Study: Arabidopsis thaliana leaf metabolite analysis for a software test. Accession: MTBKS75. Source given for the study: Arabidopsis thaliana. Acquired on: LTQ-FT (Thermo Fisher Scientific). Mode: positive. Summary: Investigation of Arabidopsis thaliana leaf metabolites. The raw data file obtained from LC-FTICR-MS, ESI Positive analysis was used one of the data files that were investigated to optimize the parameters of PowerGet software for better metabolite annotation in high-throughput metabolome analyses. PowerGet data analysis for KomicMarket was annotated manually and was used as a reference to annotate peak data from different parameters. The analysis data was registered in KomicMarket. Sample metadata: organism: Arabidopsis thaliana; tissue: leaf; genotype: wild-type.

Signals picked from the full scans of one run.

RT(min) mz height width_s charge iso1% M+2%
38.44 860.486 4.0e4 11 - - -
38.44 968.559 4.0e4 13 1 40 -
38.44 951.533 3.3e4 11 1 82 -
38.44 520.340 3.2e4 9 - - -
38.44 833.467 2.7e4 13 - - -
38.44 972.554 2.7e4 11 1 50 -
38.44 1046.567 2.1e4 14 - - -
38.44 810.398 1.5e4 48 - - -
38.48 1118.691 1.4e4 85 - - -
38.52 456.684 6.9e4 14 2 52 -
38.52 811.504 2.8e4 7 - - -
38.52 379.039 2.7e4 52 - - -
38.52 1078.564 2.2e4 24 - - -
38.52 775.425 2.0e4 9 - - -
38.52 456.678 1.5e4 11 - - -
38.52 378.025 1.5e4 15 - - -
38.56 948.555 9.7e4 12 1 67 -
38.56 1005.518 7.2e4 19 1 51 16
38.56 511.257 4.2e4 17 2 59 -
38.56 953.510 4.2e4 9 - - -
38.56 1005.470 3.7e4 19 1 52 -
38.56 1060.535 3.6e4 9 1 62 -
38.56 770.470 2.8e4 12 - - -
38.56 853.459 2.5e4 14 - - -
38.56 966.529 1.8e4 19 - - -
38.56 821.488 1.8e4 9 - - -
38.56 776.467 1.7e4 11 - - -
38.59 824.462 8.7e4 14 1 42 -
38.59 983.492 6.2e4 19 1 63 22
38.59 659.453 3.0e4 14 - - -
38.59 803.496 2.4e4 17 1 41 -
38.59 807.407 2.0e4 19 - - -
38.59 500.274 1.8e4 12 - - -
38.59 412.241 1.5e4 14 - - -
38.63 821.506 6.6e4 17 1 53 -
38.63 807.436 4.7e4 19 1 52 -
38.63 645.401 4.2e4 10 - - -
38.63 902.513 2.1e4 24 - - -
38.63 1005.575 1.4e4 14 - - -
38.63 377.310 1.3e4 10 - - -
38.63 491.783 1.2e4 12 - - -
38.68 856.532 6.2e4 15 - - -
38.68 1029.566 3.4e4 14 1 55 -
38.68 735.394 3.0e4 14 - - -
38.68 641.442 2.8e4 17 1 37 -
38.68 861.486 2.5e4 17 - - -
38.68 1079.540 2.0e4 26 - - -
38.68 965.483 1.7e4 14 - - -
38.68 224.186 1.2e4 19 - - -
38.72 861.443 1.0e5 15 1 51 17
38.72 599.410 9.7e4 12 1 41 -
38.72 855.503 6.1e4 26 - - -
38.72 730.439 4.5e4 12 - - -
38.72 428.255 4.5e4 10 - - -
38.72 439.217 3.3e4 10 - - -
38.72 677.414 2.9e4 17 1 41 -
38.72 965.526 2.8e4 19 - - -
38.72 821.470 2.5e4 12 - - -
38.72 428.240 2.2e4 12 - - -
38.72 1019.601 2.2e4 29 - - -
38.76 854.480 6.0e4 31 - - -
38.76 691.443 5.2e4 24 - - -
38.76 377.042 3.3e4 12 - - -
38.76 872.505 3.1e4 26 - - -
38.76 817.475 2.4e4 26 - - -
38.84 1098.587 3.0e4 15 - - -
38.84 778.467 2.9e4 15 - - -
38.84 1081.561 1.9e4 12 - - -
38.84 886.518 1.2e4 40 - - -
38.84 768.412 1.2e4 14 - - -
38.88 733.417 9.2e4 22 1 36 -
38.88 791.459 7.3e4 12 1 39 61
38.88 773.409 6.5e4 14 1 56 12
38.88 808.486 4.9e4 12 - - -
38.88 813.441 3.5e4 10 - - -
38.88 768.437 3.4e4 22 1 40 -
38.88 751.428 3.1e4 19 - - -
38.88 733.401 1.2e4 17 - - -
38.88 791.441 1.2e4 10 - - -
38.92 1083.575 5.4e4 14 1 51 -
38.92 1078.589 3.7e4 26 1 73 -
38.92 1061.593 3.6e4 12 1 56 -
38.92 874.498 3.3e4 14 1 55 -
38.92 879.454 1.9e4 9 - - -
38.92 793.430 1.8e4 9 - - -
38.92 874.464 1.7e4 17 - - -
38.92 1083.545 1.5e4 12 1 83 -
38.96 870.469 8.2e4 24 1 47 14
38.96 810.483 7.9e4 14 1 47 -
38.96 875.459 6.5e4 24 1 54 28
38.96 879.474 6.3e4 12 1 48 -
38.96 775.464 5.0e4 14 - - -
38.96 835.485 3.9e4 19 1 39 -
38.96 815.438 3.6e4 12 1 51 -
38.96 875.423 3.0e4 24 - - -
38.96 631.421 2.8e4 9 - - -
38.96 379.039 2.4e4 12 - - -
38.96 692.446 2.3e4 22 - - -
38.96 426.750 2.1e4 17 - - -
38.96 435.247 1.4e4 19 - - -
